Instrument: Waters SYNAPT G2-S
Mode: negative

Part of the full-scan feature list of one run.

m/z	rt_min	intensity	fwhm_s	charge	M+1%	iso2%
111.008	1.65	8.8e3	19	-	-	-
205.035	1.65	7.9e3	4	-	-	-
250.075	1.65	6.8e3	5	-	-	-
215.103	1.68	1.2e5	4	-	-	-
173.093	1.68	1.5e4	4	-	-	-
264.053	1.68	7.5e3	5	-	-	-
347.095	1.68	6.1e3	4	-	-	-
301.091	1.68	5.8e3	4	-	-	-
203.001	1.70	3.6e4	6	-	-	-
232.975	1.70	3.5e4	3	1	8	-
227.996	1.70	2.9e4	3	-	-	-
283.140	1.70	1.6e4	3	-	-	-
188.092	1.70	1.4e4	5	1	10	-
137.024	1.70	1.2e4	5	-	-	-
338.087	1.70	7.5e3	5	1	17	-
309.117	1.70	6.5e3	11	-	-	-
299.075	1.70	6.5e3	3	-	-	-
415.084	1.70	5.1e3	6	1	19	-
296.099	1.70	4.8e3	3	-	-	-
340.102	1.72	1.8e4	6	1	17	-
331.065	1.72	1.4e4	4	-	-	-
409.041	1.72	5.5e3	3	-	-	-
419.116	1.72	5.4e3	4	-	-	-
342.080	1.72	4.8e3	3	-	-	-
191.055	1.72	4.7e3	5	-	-	-
285.060	1.73	1.1e4	5	1	14	-
330.128	1.73	1.1e4	5	1	12	-
142.051	1.73	9.6e3	4	-	-	-
471.159	1.73	6.9e3	4	-	-	-
173.045	1.73	6.2e3	4	-	-	-
252.087	1.73	5.8e3	4	-	-	-
303.118	1.73	5.1e3	3	-	-	-
301.055	1.75	4.0e5	4	1	9	2
380.060	1.75	3.7e5	3	1	12	2
113.024	1.75	2.7e4	4	-	-	-
249.007	1.75	2.4e4	4	1	7	-
235.081	1.75	2.4e4	6	-	-	-
477.120	1.75	1.8e4	3	-	-	-
175.024	1.75	1.3e4	5	-	-	-
246.991	1.75	1.2e4	6	-	-	-
204.030	1.75	9.0e3	3	-	-	-
306.063	1.75	7.4e3	3	-	-	-
249.061	1.75	7.1e3	4	-	-	-
277.082	1.75	6.4e3	6	-	-	-
294.064	1.75	5.5e3	4	-	-	-
272.058	1.75	5.5e3	5	-	-	-
343.064	1.75	4.8e3	3	-	-	-
507.131	1.77	2.1e5	3	-	-	-
263.022	1.77	1.1e5	3	1	8	3
229.118	1.77	4.5e4	4	-	-	-
220.975	1.77	2.0e4	3	-	-	-
187.108	1.77	6.6e3	4	-	-	-
230.996	1.77	5.2e3	5	-	-	-
305.043	1.77	4.6e3	6	-	-	-
317.134	1.77	4.6e3	6	-	-	-
274.001	1.79	3.0e5	3	1	7	-
259.129	1.79	1.9e4	5	-	-	-
183.029	1.79	1.3e4	4	-	-	-
194.045	1.79	7.8e3	3	-	-	-
413.105	1.79	5.4e3	4	-	-	-
150.056	1.79	5.2e3	3	-	-	-
290.033	1.79	5.1e3	4	-	-	-
329.049	1.79	5.1e3	4	-	-	-
139.040	1.79	4.5e3	4	-	-	-
295.128	1.80	1.2e5	3	1	12	-
315.070	1.80	6.7e4	6	1	12	3
144.066	1.80	3.6e4	4	-	-	-
206.996	1.80	3.5e4	3	-	-	-
248.004	1.80	2.6e4	3	-	-	-
161.045	1.80	2.5e4	4	-	-	-
244.027	1.80	2.5e4	4	-	-	-
401.106	1.80	2.4e4	4	-	-	-
220.064	1.80	1.6e4	3	-	-	-
188.986	1.80	1.6e4	4	-	-	-
271.128	1.80	7.5e3	7	-	-	-
268.027	1.80	7.3e3	5	-	-	-
509.096	1.80	7.3e3	3	-	-	-
449.090	1.80	5.0e3	3	1	33	-
164.071	1.80	4.8e3	4	-	-	-
101.024	1.80	4.7e3	6	-	-	-
337.026	1.80	4.6e3	4	-	-	-
329.085	1.80	4.5e3	8	-	-	-
357.080	1.82	2.0e5	4	-	-	-
239.996	1.82	5.9e4	4	-	-	-
263.076	1.82	2.4e4	4	-	-	-
324.091	1.82	2.2e4	4	-	-	-
214.071	1.82	1.6e4	6	-	-	-
179.035	1.82	7.3e3	6	-	-	-
379.065	1.82	5.8e3	4	-	-	-
395.062	1.82	5.3e3	5	-	-	-
277.037	1.82	4.7e3	6	-	-	-
216.980	1.84	2.3e5	4	-	-	-
232.975	1.84	1.2e5	5	1	6	3
137.024	1.84	3.6e4	4	-	-	-
153.019	1.84	2.5e4	7	-	-	-
242.012	1.84	2.0e4	4	-	-	-
277.001	1.84	1.1e4	5	1	12	-
200.002	1.84	1.0e4	5	-	-	-
227.996	1.84	7.5e3	4	-	-	-
279.106	1.84	6.4e3	6	-	-	-
208.064	1.87	2.0e4	4	-	-	-
305.032	1.87	1.1e4	5	-	-	-
194.045	1.87	9.5e3	5	-	-	-
262.986	1.87	8.2e3	5	-	-	-
128.035	1.87	8.0e3	6	-	-	-
197.045	1.87	5.8e3	6	-	-	-
359.095	1.87	4.9e3	7	-	-	-
261.006	1.88	1.3e6	5	1	7	3
246.991	1.88	5.8e5	5	1	6	-
167.035	1.88	8.4e4	5	1	6	-
233.012	1.88	7.0e4	6	1	7	3
137.060	1.88	2.9e4	3	-	-	-
203.001	1.88	2.3e4	5	-	-	-
303.070	1.88	2.3e4	4	1	12	-
152.011	1.88	1.6e4	7	-	-	-
123.045	1.88	1.2e4	5	-	-	-
328.065	1.88	7.9e3	5	-	-	-
395.026	1.88	5.7e3	5	-	-	-
153.055	1.88	4.8e3	6	-	-	-
217.017	1.90	3.6e5	4	-	-	-
160.040	1.90	5.9e4	4	1	8	-
204.030	1.90	5.6e4	4	1	9	-
308.079	1.90	4.8e4	6	-	-	-
230.996	1.92	2.3e6	3	1	7	3
204.981	1.92	1.9e5	3	1	5	3
151.040	1.92	1.4e5	3	1	6	-
272.058	1.92	5.2e4	3	1	11	4
125.024	1.92	1.7e4	8	-	-	-
345.037	1.92	1.7e4	3	-	-	-
187.006	1.92	9.5e3	3	-	-	-
276.053	1.92	7.2e3	3	-	-	-
107.050	1.92	7.1e3	3	-	-	-
216.980	1.93	3.1e5	4	1	5	3
302.032	1.93	1.6e5	4	1	9	3
231.993	1.93	9.3e4	5	-	-	-
258.991	1.93	8.3e4	4	1	8	3
409.078	1.93	5.0e4	4	-	-	-
137.024	1.93	3.0e4	4	1	6	-
407.062	1.93	1.9e4	6	1	16	-
222.076	1.93	1.5e4	5	-	-	-
361.021	1.93	1.1e4	4	-	-	-
179.034	1.93	1.1e4	4	-	-	-
202.017	1.93	1.0e4	4	-	-	-
369.080	1.93	8.6e3	3	-	-	-
274.038	1.93	7.8e3	6	-	-	-
415.085	1.93	4.9e3	4	1	21	-
286.001	1.95	7.9e4	5	1	10	5
238.074	1.95	2.7e4	4	-	-	-
315.070	1.95	1.6e4	4	1	16	-
421.041	1.95	7.6e3	5	1	18	-
285.059	1.95	7.2e3	4	-	-	-
152.035	1.95	5.9e3	5	-	-	-
203.997	1.95	5.8e3	3	-	-	-
162.056	1.95	5.7e3	4	-	-	-
308.115	1.95	5.5e3	3	-	-	-
206.045	1.95	5.2e3	4	-	-	-
382.054	1.95	4.9e3	7	-	-	-
188.986	1.97	3.0e6	5	1	5	3
109.029	1.97	3.5e5	4	1	5	-
371.096	1.97	1.2e4	5	-	-	-
400.959	1.97	8.2e3	3	-	-	-
181.050	1.99	2.1e4	5	1	9	-
187.007	1.99	1.2e4	4	1	7	-
215.001	1.99	8.2e3	4	-	-	-
330.030	1.99	5.4e3	3	-	-	-
144.045	2.00	3.5e4	4	-	-	-
324.071	2.00	2.9e4	5	1	14	-
303.060	2.00	1.8e4	5	-	-	-
303.016	2.00	1.8e4	4	1	14	-
223.061	2.00	1.5e4	5	-	-	-
414.137	2.00	1.4e4	7	-	-	-
188.035	2.00	9.7e3	4	-	-	-
355.065	2.00	5.4e3	11	1	15	-
279.101	2.02	7.2e4	4	-	-	-
433.110	2.02	6.8e4	4	-	-	-
300.017	2.02	2.4e4	4	-	-	-
227.996	2.02	2.3e4	6	-	-	-
215.997	2.02	4.8e3	4	-	-	-
277.001	2.02	4.6e3	5	-	-	-
148.040	2.02	4.5e3	5	-	-	-
261.006	2.05	2.4e5	5	1	7	3
163.040	2.05	1.0e5	4	1	7	-
222.077	2.05	5.7e4	4	-	-	-
119.050	2.05	2.3e4	4	-	-	-
285.060	2.05	2.1e4	4	1	14	-
278.105	2.05	1.6e4	5	-	-	-
230.012	2.05	5.7e3	5	-	-	-
273.006	2.07	3.7e5	5	1	9	3
247.027	2.07	2.4e5	5	1	6	3
193.050	2.07	7.9e4	3	1	9	-
167.071	2.07	1.8e4	5	-	-	-
134.037	2.07	7.5e3	7	-	-	-
178.027	2.07	7.2e3	3	-	-	-
212.002	2.07	6.1e3	3	-	-	-
350.126	2.07	6.1e3	6	-	-	-
172.991	2.08	8.1e5	4	1	5	3
275.022	2.08	1.7e5	4	1	9	3
336.070	2.08	1.1e5	3	-	-	-
258.991	2.08	8.3e4	4	1	8	3
272.059	2.08	4.1e4	3	-	-	-
160.040	2.08	2.6e4	4	1	8	-
242.049	2.08	2.2e4	3	-	-	-
179.034	2.08	2.0e4	4	1	8	-
233.012	2.08	1.3e4	3	-	-	-
175.024	2.08	1.2e4	3	-	-	-
204.981	2.08	1.2e4	4	-	-	-
293.122	2.08	9.5e3	4	1	10	-
113.024	2.08	8.7e3	5	-	-	-
341.086	2.08	7.6e3	7	1	16	-
135.045	2.08	7.5e3	9	-	-	-
270.991	2.08	7.0e3	3	-	-	-
333.026	2.08	6.5e3	4	-	-	-
292.084	2.08	6.2e3	6	-	-	-
188.986	2.10	7.1e5	4	1	5	3
109.029	2.10	7.5e4	4	-	-	-
313.085	2.10	2.1e4	3	-	-	-
239.996	2.12	8.2e3	15	1	17	-
245.355	2.12	7.6e3	10	-	-	-
421.041	2.12	5.5e3	4	-	-	-
245.012	2.13	1.3e7	6	1	7	4
165.055	2.13	2.9e5	7	1	7	1
121.066	2.13	4.3e4	7	1	8	-
513.009	2.13	3.9e4	7	1	17	11
528.982	2.13	9.0e3	9	1	23	20
294.100	2.13	7.8e3	4	1	13	-
203.002	2.13	7.4e3	5	-	-	-
245.312	2.13	7.3e3	10	-	-	-
245.256	2.13	7.1e3	6	-	-	-
291.101	2.13	6.5e3	3	-	-	-
455.065	2.13	5.7e3	5	1	20	-
467.119	2.13	4.9e3	6	1	16	-
245.529	2.15	1.4e4	9	-	-	-
245.277	2.15	1.0e4	4	-	-	-
245.427	2.15	9.6e3	4	-	-	-
491.028	2.15	4.8e3	7	1	21	12
689.179	2.17	5.5e4	3	-	-	-
215.001	2.17	4.5e4	4	1	8	3
305.068	2.17	3.6e4	4	1	12	5
252.086	2.17	1.7e4	4	-	-	-
245.472	2.17	1.2e4	5	-	-	-
245.494	2.17	1.0e4	10	-	-	-
433.110	2.17	6.9e3	4	1	19	-
220.061	2.17	5.1e3	4	-	-	-
387.163	2.19	2.6e4	4	1	19	-
245.336	2.19	8.9e3	9	-	-	-
633.180	2.19	5.1e3	5	1	31	-
403.194	2.20	7.4e3	5	-	-	-
234.080	2.20	6.4e3	5	-	-	-
245.115	2.20	5.3e3	5	-	-	-
212.002	2.23	8.9e5	10	1	6	3
242.996	2.23	1.1e5	7	1	8	-
245.077	2.23	9.0e4	5	-	-	-
163.040	2.23	1.9e4	8	1	8	-
275.022	2.23	1.8e4	6	1	11	-
308.097	2.23	1.6e4	5	1	13	-
480.000	2.23	1.2e4	10	1	18	-
709.101	2.23	6.7e3	5	1	30	-
341.086	2.23	5.4e3	6	-	-	-
132.045	2.23	5.2e3	9	1	9	-
261.087	2.23	4.7e3	6	-	-	-
158.082	2.23	4.7e3	6	-	-	-
338.086	2.25	1.9e5	3	1	13	2
677.176	2.25	5.8e4	3	1	28	-
273.006	2.25	3.6e4	7	1	11	5
551.092	2.25	1.6e4	3	-	-	-
175.025	2.25	1.5e4	8	-	-	-
113.024	2.25	1.1e4	6	-	-	-
193.050	2.25	8.7e3	8	1	13	-
216.981	2.25	7.6e3	9	1	8	7
431.189	2.27	5.8e3	3	-	-	-
269.113	2.28	1.5e4	3	-	-	-
364.138	2.28	1.2e4	3	-	-	-
399.163	2.28	6.7e3	7	1	14	-
172.991	2.30	1.7e5	7	1	5	3
178.051	2.30	1.2e5	4	1	8	-
242.012	2.30	8.5e4	5	1	8	-
162.056	2.30	2.3e4	7	-	-	-
134.061	2.30	2.1e4	4	-	-	-
258.991	2.30	1.5e4	8	1	9	-
319.138	2.30	8.6e3	4	-	-	-
287.022	2.30	8.4e3	4	-	-	-
415.158	2.30	6.1e3	3	-	-	-
404.190	2.32	8.5e4	4	-	-	-
429.080	2.32	7.0e4	3	1	19	-
253.050	2.32	3.5e4	4	-	-	-
642.085	2.32	1.5e4	3	1	31	-
675.095	2.32	1.2e4	4	1	31	-
405.210	2.32	4.5e3	5	1	20	-
295.129	2.33	1.5e5	4	1	12	-
353.032	2.33	6.9e3	14	1	17	10
401.179	2.35	1.9e4	4	1	19	-
387.163	2.35	1.7e4	3	-	-	-
332.079	2.35	1.4e4	4	1	15	-
129.055	2.35	5.6e3	4	1	10	-
741.131	2.37	1.3e5	5	1	28	12
348.085	2.37	9.3e4	5	1	12	-
708.121	2.37	1.8e4	5	-	-	-
522.109	2.37	6.7e3	4	-	-	-
245.077	2.39	7.0e4	8	-	-	-
371.133	2.39	1.8e4	6	-	-	-
617.147	2.39	5.1e3	4	-	-	-
404.190	2.43	8.5e4	4	-	-	-
650.206	2.43	3.9e4	4	-	-	-
513.010	2.43	2.8e4	12	1	17	11
483.093	2.43	7.0e3	6	1	24	-
528.981	2.45	5.5e3	13	1	18	18
250.071	2.47	1.2e4	4	-	-	-
293.014	2.48	1.2e4	5	1	7	8
337.037	2.50	1.1e4	16	1	18	6
299.076	2.50	1.1e4	4	1	14	-
480.000	2.52	9.9e3	12	1	19	11
121.029	2.52	7.2e3	4	-	-	-
677.112	2.52	6.5e3	4	-	-	-
431.095	2.53	3.2e4	4	1	21	-
172.098	2.53	1.7e4	5	-	-	-
435.137	2.53	1.0e4	4	-	-	-
130.087	2.53	7.4e3	5	-	-	-
146.061	2.53	6.6e3	5	-	-	-
644.101	2.53	5.1e3	4	-	-	-
192.066	2.55	4.4e4	5	-	-	-
253.035	2.55	8.2e3	5	1	19	-
225.113	2.55	5.7e3	5	-	-	-
307.138	2.57	3.3e4	5	-	-	-
293.062	2.57	1.3e4	4	-	-	-
416.190	2.57	5.1e3	4	-	-	-
319.138	2.57	5.1e3	5	-	-	-
218.996	2.60	1.0e4	12	1	10	4
418.205	2.63	3.1e4	3	-	-	-
429.079	2.65	1.5e4	4	1	22	-
163.040	2.67	2.8e4	4	1	10	-
119.050	2.67	2.1e4	4	1	8	-
266.993	2.67	1.0e4	32	-	-	-
172.097	2.68	9.4e4	4	1	7	-
130.087	2.68	5.3e4	4	-	-	-
295.128	2.68	2.1e4	3	-	-	-
159.066	2.68	1.6e4	4	-	-	-
405.210	2.68	5.5e3	5	-	-	-
363.127	2.68	5.0e3	4	1	16	7
214.108	2.70	8.7e3	5	1	9	-
325.091	2.70	8.7e3	3	-	-	-
241.107	2.70	6.9e3	4	1	16	-
665.165	2.70	6.7e3	5	1	28	-
347.132	2.70	6.4e3	5	1	16	-
416.189	2.70	4.5e3	7	1	23	-
189.076	2.72	1.3e4	4	-	-	-
227.128	2.72	5.3e3	4	1	15	-
283.081	2.73	2.7e4	4	1	13	-
360.146	2.73	8.4e3	5	1	19	-
182.082	2.75	1.9e5	4	1	7	-
138.092	2.75	7.9e3	4	-	-	-
173.082	2.78	9.1e3	5	-	-	-
194.045	2.80	1.3e5	3	1	8	-
150.056	2.80	9.5e4	3	1	7	-
231.077	2.81	1.5e5	4	1	10	-
433.110	2.81	3.7e4	4	1	19	-
347.132	2.81	2.1e4	4	-	-	-
156.045	2.81	4.9e3	4	-	-	-
399.163	2.83	1.5e4	4	1	18	-
380.172	2.83	7.3e3	5	1	18	-
535.177	2.83	4.5e3	5	1	22	-
431.095	2.85	7.7e4	4	1	18	-
374.133	2.85	1.7e4	4	1	19	17
635.192	2.85	9.5e3	4	-	-	-
453.076	2.85	5.9e3	4	-	-	-
170.082	2.85	5.2e3	4	-	-	-
203.001	2.87	4.8e4	22	1	7	4
165.055	2.87	2.0e4	4	1	8	-
375.163	2.87	1.8e4	4	-	-	-
353.098	2.87	9.9e3	3	-	-	-
123.045	2.87	5.1e3	22	-	-	-
345.153	2.88	8.1e3	4	1	15	-
549.156	2.88	6.7e3	3	1	30	6
401.178	2.90	3.0e4	6	1	16	-
297.096	2.90	1.2e4	4	-	-	-
242.139	2.92	6.3e4	5	1	11	-
303.179	2.92	4.0e4	5	-	-	-
403.194	2.92	3.8e4	5	1	20	4
172.098	2.92	1.8e4	5	-	-	-
184.098	2.93	1.1e6	4	1	7	1
430.205	2.93	2.4e4	4	1	21	-
140.108	2.93	1.8e4	4	-	-	-
242.996	2.93	1.6e4	19	1	9	-
445.074	2.96	1.6e5	5	1	18	4
269.044	2.96	8.1e4	5	1	12	-
891.152	2.96	3.9e4	5	-	-	-
175.024	2.96	1.1e4	5	1	8	-
165.055	2.98	3.4e4	5	1	8	-
253.049	2.98	3.3e4	3	1	13	-
147.045	2.98	1.4e4	5	-	-	-
475.084	2.98	1.2e4	5	1	24	-
299.055	2.98	7.6e3	3	-	-	-
240.124	3.00	1.0e4	4	1	14	-
171.102	3.00	8.2e3	5	-	-	-
228.123	3.00	7.1e3	4	-	-	-
345.153	3.01	1.8e4	4	1	16	-
361.148	3.01	1.3e4	4	1	17	-
217.107	3.03	5.8e4	4	1	10	-
245.092	3.03	5.9e3	4	-	-	-
164.035	3.05	5.6e3	4	-	-	-
349.148	3.08	1.8e5	4	1	12	2
